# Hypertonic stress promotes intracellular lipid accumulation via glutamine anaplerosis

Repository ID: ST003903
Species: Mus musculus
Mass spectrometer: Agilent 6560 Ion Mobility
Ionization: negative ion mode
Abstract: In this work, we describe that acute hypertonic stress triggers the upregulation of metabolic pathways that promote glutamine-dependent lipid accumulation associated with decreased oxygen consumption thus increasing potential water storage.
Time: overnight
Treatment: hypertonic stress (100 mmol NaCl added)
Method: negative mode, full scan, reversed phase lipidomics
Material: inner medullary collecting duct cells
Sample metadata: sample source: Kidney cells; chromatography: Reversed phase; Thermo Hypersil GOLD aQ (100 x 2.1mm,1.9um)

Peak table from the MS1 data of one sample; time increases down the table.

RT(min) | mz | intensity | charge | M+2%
15.95 | 988.7686 | 1.6e4 | 1 | -
15.95 | 185.0275 | 9.8e3 | - | -
15.95 | 311.0016 | 9.8e3 | - | -
15.95 | 1059.0672 | 8.2e3 | - | -
15.97 | 274.9987 | 1.5e4 | - | -
15.97 | 264.9910 | 1.1e4 | - | -
15.97 | 162.9827 | 1.1e4 | - | -
15.97 | 903.8301 | 1.1e4 | - | -
15.97 | 270.9985 | 1.0e4 | - | -
15.97 | 216.9918 | 1.0e4 | - | -
15.97 | 265.0088 | 9.8e3 | - | -
15.97 | 1037.0665 | 8.7e3 | - | -
15.97 | 733.7142 | 8.5e3 | - | -
15.97 | 1027.0664 | 8.5e3 | - | -
15.97 | 1031.0625 | 8.1e3 | - | -
15.99 | 226.9965 | 1.9e4 | - | -
15.99 | 241.0071 | 1.5e4 | - | -
15.99 | 311.1691 | 1.3e4 | - | -
15.99 | 1063.0671 | 8.6e3 | - | -
15.99 | 234.9993 | 7.9e3 | - | -
16.00 | 387.0141 | 1.4e4 | - | -
16.00 | 337.0000 | 1.4e4 | - | -
16.00 | 292.9975 | 1.1e4 | - | -
16.00 | 271.0052 | 9.5e3 | - | -
16.00 | 401.0388 | 9.5e3 | - | -
16.02 | 337.0274 | 1.1e4 | - | -
16.02 | 1007.0656 | 9.3e3 | - | -
16.02 | 173.0452 | 9.1e3 | - | -
16.02 | 776.7564 | 8.3e3 | - | -
16.04 | 760.6220 | 1.5e4 | - | -
16.05 | 829.7992 | 2.0e4 | 1 | 69
16.05 | 940.6857 | 1.8e4 | 1 | -
16.07 | 297.0015 | 1.2e4 | - | -
16.07 | 891.8318 | 9.1e3 | - | -
16.08 | 481.0058 | 1.1e4 | - | -
16.08 | 329.1604 | 7.8e3 | - | -
16.10 | 1030.7835 | 1.2e4 | 1 | -
16.10 | 873.8243 | 1.1e4 | - | -
16.10 | 1687.3641 | 9.4e3 | 1 | -
16.10 | 806.7665 | 9.1e3 | - | -
16.10 | 635.6301 | 8.9e3 | - | -
16.12 | 1661.3491 | 2.1e4 | 1 | 51
16.12 | 799.6689 | 1.8e4 | - | -
16.12 | 577.5921 | 1.5e4 | - | -
16.12 | 757.7433 | 1.1e4 | - | -
16.12 | 818.8016 | 9.4e3 | - | -
16.12 | 633.6182 | 8.9e3 | - | -
16.12 | 549.5248 | 8.7e3 | - | -
16.12 | 313.2379 | 7.8e3 | - | -
16.13 | 876.6807 | 1.8e4 | - | -
16.13 | 745.7397 | 1.3e4 | - | -
16.15 | 212.9975 | 8.0e3 | - | -
16.15 | 777.7506 | 7.7e3 | - | -
16.17 | 697.6527 | 1.4e4 | - | -
16.17 | 995.6648 | 1.2e4 | 1 | -
16.17 | 296.9965 | 1.0e4 | - | -
16.17 | 866.6637 | 9.6e3 | - | -
16.18 | 847.8049 | 2.1e4 | 1 | -
16.18 | 822.6497 | 1.4e4 | - | -
16.18 | 863.6538 | 1.0e4 | - | -
16.18 | 877.6848 | 1.0e4 | - | -
16.18 | 896.6409 | 1.0e4 | - | -
16.18 | 862.8232 | 8.8e3 | - | -
16.20 | 264.9912 | 1.1e4 | - | -
16.20 | 800.6709 | 1.1e4 | - | -
16.22 | 1037.7780 | 2.0e4 | 1 | -
16.22 | 663.6306 | 8.8e3 | - | -
16.22 | 931.8676 | 8.6e3 | - | -
16.22 | 1061.0613 | 8.4e3 | - | -
16.22 | 945.8788 | 7.9e3 | - | -
16.23 | 313.0051 | 1.3e4 | - | -
16.23 | 303.0011 | 1.2e4 | - | -
16.25 | 591.6060 | 1.5e4 | - | -
16.25 | 805.5790 | 1.0e4 | - | -
16.25 | 265.0084 | 8.9e3 | - | -
16.27 | 887.8407 | 1.6e4 | - | -
16.28 | 773.7722 | 1.3e4 | - | -
16.28 | 155.0713 | 8.8e3 | - | -
16.30 | 621.0299 | 1.2e4 | - | -
16.30 | 205.0061 | 7.8e3 | - | -
16.30 | 317.1599 | 7.6e3 | - | -
16.32 | 680.6551 | 1.8e4 | - | -
16.32 | 1014.7869 | 1.5e4 | 1 | -
16.32 | 266.9993 | 1.1e4 | - | -
16.32 | 888.8441 | 1.1e4 | - | -
16.32 | 1065.0658 | 8.4e3 | - | -
16.35 | 304.9974 | 1.4e4 | - | -
16.35 | 337.0066 | 1.3e4 | - | -
16.35 | 962.7576 | 1.3e4 | - | -
16.35 | 305.0200 | 1.2e4 | - | -
16.37 | 803.7815 | 1.5e4 | 1 | -
16.37 | 271.0057 | 9.5e3 | - | -
16.37 | 199.0002 | 7.6e3 | - | -
16.38 | 244.9855 | 1.7e4 | - | -
16.38 | 264.9966 | 1.3e4 | - | -
16.38 | 1016.8011 | 8.3e3 | - | -
16.40 | 215.0924 | 8.1e3 | - | -
16.40 | 790.5509 | 8.0e3 | - | -
16.42 | 212.9973 | 9.8e3 | - | -
16.42 | 1143.0766 | 8.6e3 | - | -
16.45 | 1171.0767 | 8.0e3 | - | -
16.47 | 365.0113 | 1.5e4 | - | -
16.47 | 264.9913 | 1.5e4 | - | -
16.47 | 245.0023 | 1.4e4 | - | -
16.47 | 1163.0697 | 7.7e3 | - | -
16.48 | 990.7868 | 1.4e4 | - | -
16.48 | 263.0028 | 1.2e4 | - | -
16.48 | 260.9993 | 1.2e4 | - | -
16.48 | 219.0034 | 1.1e4 | - | -
16.48 | 812.6526 | 1.0e4 | - | -
16.48 | 285.2063 | 8.8e3 | - | -
16.50 | 722.6672 | 2.1e4 | 1 | -
16.50 | 218.9879 | 1.1e4 | - | -
16.50 | 1151.0710 | 8.7e3 | - | -
16.52 | 345.0044 | 1.6e4 | - | -
16.52 | 349.0063 | 1.5e4 | - | -
16.52 | 1006.7830 | 1.2e4 | - | -
16.52 | 214.9949 | 9.9e3 | - | -
16.52 | 185.0277 | 8.9e3 | - | -
16.52 | 170.9877 | 7.5e3 | - | -
16.53 | 875.8413 | 2.1e4 | 1 | -
16.53 | 595.0248 | 1.4e4 | - | -
16.53 | 817.7991 | 1.1e4 | - | -
16.53 | 233.0037 | 9.7e3 | - | -
16.53 | 1185.0792 | 7.7e3 | - | -
16.55 | 241.0066 | 1.6e4 | - | -
16.55 | 785.0468 | 1.4e4 | - | -
16.55 | 1294.9161 | 1.3e4 | - | -
16.55 | 1032.7979 | 1.3e4 | - | -
16.55 | 185.0813 | 8.4e3 | - | -
16.57 | 299.0007 | 1.7e4 | - | -
16.57 | 1094.9305 | 1.3e4 | - | -
16.57 | 871.8471 | 1.2e4 | - | -
16.57 | 271.1906 | 8.2e3 | - | -
16.57 | 329.1604 | 8.2e3 | - | -
16.57 | 1191.0772 | 8.1e3 | - | -
16.57 | 1179.0733 | 7.6e3 | - | -
16.58 | 361.0088 | 1.6e4 | - | -
16.58 | 861.0522 | 1.4e4 | - | -
16.58 | 535.0249 | 1.3e4 | - | -
16.58 | 571.0287 | 1.3e4 | - | -
16.58 | 266.9879 | 1.1e4 | - | -
16.58 | 259.1183 | 9.3e3 | - | -
16.58 | 1149.0741 | 9.1e3 | - | -
16.60 | 1039.7938 | 2.1e4 | 1 | -
16.60 | 681.0331 | 1.3e4 | - | -
16.60 | 1023.0661 | 9.8e3 | - | -
16.60 | 873.8536 | 9.3e3 | - | -
16.60 | 1111.0731 | 9.2e3 | - | -
16.60 | 1065.8095 | 8.7e3 | - | -
16.60 | 1159.0753 | 8.4e3 | - | -
16.62 | 597.0284 | 1.6e4 | - | -
16.62 | 637.0330 | 1.6e4 | - | -
16.62 | 925.0581 | 1.2e4 | - | -
16.62 | 1121.0684 | 8.3e3 | - | -
16.63 | 669.0356 | 1.4e4 | - | -
16.63 | 805.0470 | 1.3e4 | - | -
16.63 | 731.0342 | 1.2e4 | - | -
16.63 | 1219.0816 | 8.3e3 | - | -
16.65 | 144.9917 | 1.9e4 | - | -
16.65 | 369.0332 | 1.1e4 | - | -
16.65 | 966.7862 | 1.1e4 | - | -
16.65 | 1153.0790 | 8.3e3 | - | -
16.67 | 242.9911 | 1.5e4 | - | -
16.67 | 273.0096 | 1.4e4 | - | -
16.68 | 940.7692 | 2.1e4 | 1 | -
16.68 | 1044.9345 | 1.3e4 | - | -
16.68 | 292.9984 | 1.2e4 | - | -
16.68 | 897.0553 | 1.2e4 | - | -
16.70 | 180.9905 | 1.3e4 | - | -
16.70 | 1109.0721 | 8.8e3 | - | -
16.70 | 1161.0760 | 8.7e3 | - | -
16.72 | 1008.7991 | 2.1e4 | 1 | -
16.72 | 301.0041 | 1.8e4 | - | -
16.72 | 857.0516 | 1.2e4 | - | -
16.72 | 337.0273 | 1.2e4 | - | -
16.72 | 252.9908 | 1.1e4 | - | -
16.72 | 1021.0656 | 1.0e4 | - | -
16.72 | 207.0046 | 8.6e3 | - | -
16.72 | 1205.0788 | 8.2e3 | - | -
16.73 | 355.0127 | 2.0e4 | - | -
16.73 | 487.0194 | 1.9e4 | - | -
16.73 | 619.6390 | 1.4e4 | - | -
16.73 | 285.0010 | 1.4e4 | - | -
16.73 | 835.0505 | 1.3e4 | - | -
16.73 | 186.9994 | 1.1e4 | - | -
16.73 | 229.0073 | 9.7e3 | - | -
16.75 | 431.0048 | 1.7e4 | - | -
16.75 | 589.0300 | 1.5e4 | - | -
16.75 | 294.9974 | 1.4e4 | - | -
16.75 | 757.0437 | 1.4e4 | - | -
16.75 | 343.0049 | 1.4e4 | - | -
16.75 | 264.9909 | 1.4e4 | - | -
16.75 | 803.8054 | 1.2e4 | - | -
16.76 | 263.0025 | 1.4e4 | - | -
16.76 | 761.0438 | 1.4e4 | - | -
16.76 | 911.0569 | 1.2e4 | - | -
16.76 | 985.0616 | 1.1e4 | - | -
16.76 | 211.0000 | 1.1e4 | - | -
16.76 | 929.8879 | 8.9e3 | - | -
16.78 | 731.0405 | 1.3e4 | - | -
16.78 | 1163.0739 | 8.4e3 | - | -
16.78 | 842.5928 | 8.2e3 | - | -
16.80 | 645.0283 | 1.4e4 | - | -
16.80 | 303.0035 | 1.4e4 | - | -
16.80 | 523.0216 | 1.3e4 | - | -
16.80 | 260.9982 | 1.0e4 | - | -
16.80 | 1157.0785 | 9.0e3 | - | -
16.81 | 245.0021 | 1.5e4 | - | -
16.81 | 1343.9005 | 8.4e3 | - | -
16.81 | 1203.0794 | 8.3e3 | - | -
16.83 | 613.0293 | 1.5e4 | - | -
16.83 | 475.0189 | 1.5e4 | - | -
16.83 | 707.0396 | 1.4e4 | - | -
16.83 | 1177.0718 | 8.3e3 | - | -
16.83 | 1183.0765 | 8.0e3 | - | -
16.85 | 353.0077 | 1.5e4 | - | -
16.85 | 675.0371 | 1.5e4 | - | -
16.85 | 683.0368 | 1.5e4 | - | -
16.85 | 655.0351 | 1.5e4 | - | -
16.85 | 337.0001 | 1.5e4 | - | -
16.85 | 859.0516 | 1.3e4 | - | -
16.85 | 851.0517 | 1.3e4 | - | -
16.85 | 1344.9100 | 1.2e4 | - | -
16.85 | 232.9850 | 9.5e3 | - | -
16.85 | 1369.9147 | 9.2e3 | 1 | -
16.85 | 1395.9276 | 9.0e3 | - | -
16.85 | 1187.0782 | 7.8e3 | - | -
16.86 | 531.0148 | 1.7e4 | - | -
16.86 | 651.0337 | 1.5e4 | - | -
16.86 | 265.0086 | 1.0e4 | - | -
16.86 | 234.9995 | 1.0e4 | - | -
16.86 | 198.9999 | 8.7e3 | - | -
16.88 | 254.9879 | 1.6e4 | - | -
16.88 | 621.0332 | 1.5e4 | - | -
16.88 | 305.0195 | 1.2e4 | - | -
16.88 | 266.9977 | 1.1e4 | - | -
16.88 | 1003.0626 | 1.0e4 | - | -
16.88 | 845.8271 | 9.7e3 | - | -
16.88 | 185.0274 | 9.6e3 | - | -
16.88 | 1053.0687 | 9.3e3 | - | -
16.88 | 207.0049 | 8.3e3 | - | -
16.88 | 205.0060 | 7.9e3 | - | -
16.90 | 537.0226 | 1.7e4 | - | -
16.90 | 633.0326 | 1.6e4 | - | -
16.90 | 337.0074 | 1.4e4 | - | -
16.90 | 817.0494 | 1.3e4 | - | -
16.90 | 299.0122 | 1.3e4 | - | -
16.90 | 1396.9325 | 9.4e3 | - | -
16.90 | 1181.0760 | 8.1e3 | - | -
16.91 | 305.0053 | 1.4e4 | - | -
16.91 | 633.6526 | 1.3e4 | - | -
16.91 | 881.0537 | 1.3e4 | - | -
16.91 | 228.9909 | 1.2e4 | - | -
16.91 | 369.0334 | 1.1e4 | - | -
16.91 | 1069.0698 | 9.6e3 | - | -
16.91 | 997.7941 | 9.2e3 | - | -
16.91 | 1217.0812 | 7.8e3 | - | -
16.93 | 298.9949 | 1.7e4 | - | -
16.93 | 439.0138 | 1.5e4 | - | -
16.93 | 365.0117 | 1.5e4 | - | -
16.93 | 657.0361 | 1.5e4 | - | -
16.93 | 721.0415 | 1.4e4 | - | -
16.93 | 279.0014 | 1.2e4 | - | -
16.93 | 989.0619 | 1.1e4 | - | -
16.93 | 243.0043 | 1.0e4 | - | -
16.93 | 1189.0786 | 8.7e3 | - | -
16.93 | 1215.0824 | 7.8e3 | - | -
16.93 | 1153.0741 | 7.7e3 | - | -
16.95 | 379.0092 | 1.5e4 | - | -
16.95 | 659.0344 | 1.5e4 | - | -
16.95 | 735.0431 | 1.4e4 | - | -
16.95 | 771.0454 | 1.4e4 | - | -
16.95 | 644.9615 | 1.1e4 | - | -
16.95 | 1173.0795 | 8.9e3 | - | -
16.95 | 185.0816 | 8.8e3 | - | -
16.96 | 286.9989 | 2.0e4 | - | -
16.96 | 561.0277 | 1.6e4 | - | -
16.96 | 264.9957 | 1.5e4 | - | -
16.96 | 725.0405 | 1.5e4 | - | -
16.96 | 849.0524 | 1.3e4 | - | -
16.96 | 255.0070 | 1.3e4 | - | -
16.96 | 1061.0665 | 1.0e4 | - | -
16.96 | 1155.0768 | 8.5e3 | - | -
16.96 | 200.9995 | 8.1e3 | - | -
16.96 | 1219.0804 | 7.5e3 | - | -
16.98 | 445.0141 | 1.7e4 | - | -
16.98 | 551.0262 | 1.7e4 | - | -
16.98 | 549.0232 | 1.5e4 | - | -
16.98 | 823.0482 | 1.4e4 | - | -
16.98 | 719.0406 | 1.4e4 | - | -
16.98 | 917.0568 | 1.3e4 | - | -
16.98 | 935.0583 | 1.2e4 | - | -
16.98 | 1091.0691 | 1.0e4 | - | -
16.98 | 111.0448 | 8.6e3 | - | -
17.00 | 681.0325 | 1.4e4 | - | -
17.01 | 1447.9614 | 2.1e4 | 1 | -
17.01 | 369.0032 | 1.9e4 | - | -
17.01 | 477.0197 | 1.6e4 | - | -
17.01 | 431.0012 | 1.6e4 | - | -
17.01 | 315.0059 | 1.5e4 | - | -
17.01 | 747.0427 | 1.4e4 | - | -
17.01 | 273.0086 | 1.4e4 | - | -
17.01 | 801.0474 | 1.3e4 | - | -
17.01 | 977.0623 | 1.1e4 | - | -
17.01 | 945.0583 | 1.1e4 | - | -
17.01 | 270.9997 | 1.1e4 | - | -
17.01 | 941.0594 | 1.1e4 | - | -
17.01 | 218.9877 | 1.1e4 | - | -
17.01 | 1139.0752 | 8.2e3 | - | -
17.01 | 229.0079 | 8.1e3 | - | -
17.03 | 697.0385 | 1.4e4 | - | -
17.03 | 543.0265 | 1.4e4 | - | -
17.03 | 917.8880 | 1.3e4 | 1 | -
17.03 | 887.0541 | 1.2e4 | - | -
17.03 | 992.8043 | 9.5e3 | - | -
17.05 | 294.9950 | 1.5e4 | - | -
17.05 | 617.0306 | 1.5e4 | - | -
17.05 | 743.0415 | 1.4e4 | - | -
17.05 | 717.0414 | 1.3e4 | - | -
17.05 | 883.0541 | 1.2e4 | - | -
17.06 | 244.9863 | 2.0e4 | - | -
17.06 | 547.0247 | 1.8e4 | - | -
17.06 | 242.9909 | 1.7e4 | - | -
17.06 | 627.0313 | 1.5e4 | - | -
17.06 | 231.0035 | 1.4e4 | - | -
17.06 | 283.0037 | 1.4e4 | - | -
17.06 | 809.0473 | 1.3e4 | - | -
17.06 | 839.0500 | 1.3e4 | - | -
17.06 | 317.1601 | 8.8e3 | - | -
17.06 | 1165.0745 | 8.6e3 | - | -
17.06 | 630.9624 | 8.5e3 | - | -
17.08 | 325.0015 | 1.6e4 | - | -
17.08 | 671.0373 | 1.4e4 | - | -
17.08 | 739.0425 | 1.4e4 | - | -
17.08 | 347.0072 | 1.4e4 | - | -
17.08 | 222.9990 | 1.1e4 | - | -
17.08 | 1033.0638 | 1.1e4 | - | -
17.08 | 1473.9782 | 8.0e3 | - | -
17.10 | 292.9980 | 1.2e4 | - | -
17.10 | 260.9968 | 9.5e3 | - | -
17.11 | 395.0092 | 1.7e4 | - | -
17.11 | 509.0222 | 1.6e4 | - | -
17.11 | 511.0232 | 1.5e4 | - | -
17.13 | 230.9877 | 2.0e4 | - | -
17.13 | 399.0117 | 1.7e4 | - | -
17.13 | 942.7127 | 1.4e4 | - | -
17.13 | 1127.0737 | 8.8e3 | - | -
17.13 | 1169.0782 | 8.7e3 | - | -
17.13 | 199.0001 | 7.7e3 | - | -
17.15 | 968.8023 | 1.7e4 | 1 | -
17.15 | 495.0173 | 1.6e4 | - | -
17.15 | 593.0304 | 1.5e4 | - | -
17.15 | 397.0128 | 1.5e4 | - | -
17.15 | 337.0267 | 1.1e4 | - | -
17.16 | 336.9994 | 1.4e4 | - | -
17.16 | 250.9943 | 1.2e4 | - | -
17.16 | 1193.0777 | 7.9e3 | - | -
17.18 | 369.0081 | 1.6e4 | - | -
17.18 | 229.0077 | 9.1e3 | - | -
17.20 | 1010.8143 | 2.0e4 | 1 | -
17.20 | 335.0060 | 1.4e4 | - | -
17.20 | 793.0463 | 1.3e4 | - | -
17.20 | 212.9979 | 1.0e4 | - | -
17.20 | 1031.0630 | 1.0e4 | - | -
17.21 | 545.0226 | 1.6e4 | - | -
17.21 | 831.0501 | 1.3e4 | - | -
17.21 | 955.0601 | 1.1e4 | - | -
17.21 | 222.9984 | 9.9e3 | - | -
17.21 | 317.1599 | 8.0e3 | - | -
17.21 | 1187.0812 | 8.0e3 | - | -
17.21 | 1139.0732 | 8.0e3 | - | -
17.21 | 680.9591 | 7.8e3 | - | -
17.21 | 1177.0770 | 7.8e3 | - | -
17.23 | 709.0380 | 1.4e4 | - | -
17.23 | 337.0075 | 1.4e4 | - | -
17.23 | 887.7208 | 1.3e4 | - | -
17.23 | 763.0440 | 1.3e4 | - | -
17.23 | 1047.0647 | 1.0e4 | - | -
17.23 | 1107.0707 | 9.4e3 | - | -
17.23 | 1115.0730 | 9.4e3 | - | -
17.23 | 232.9850 | 9.0e3 | - | -
17.23 | 1400.9595 | 8.3e3 | - | -
17.23 | 1205.0814 | 7.8e3 | - | -
17.23 | 1213.0812 | 7.6e3 | - | -
17.25 | 753.0442 | 1.4e4 | - | -
17.25 | 571.0313 | 1.3e4 | - | -
17.25 | 907.0566 | 1.2e4 | - | -
17.25 | 214.9959 | 1.0e4 | - | -
17.25 | 1394.9128 | 9.7e3 | - | -
17.26 | 844.9468 | 2.1e4 | - | -
17.26 | 900.7051 | 2.0e4 | 1 | -
17.26 | 529.0246 | 1.8e4 | - | -
17.26 | 607.0318 | 1.5e4 | - | -
17.26 | 775.0447 | 1.5e4 | - | -
17.26 | 787.0457 | 1.4e4 | - | -
17.26 | 837.0501 | 1.3e4 | - | -
17.26 | 871.0531 | 1.2e4 | - | -
17.26 | 901.0556 | 1.2e4 | - | -
17.26 | 261.0007 | 1.1e4 | - | -
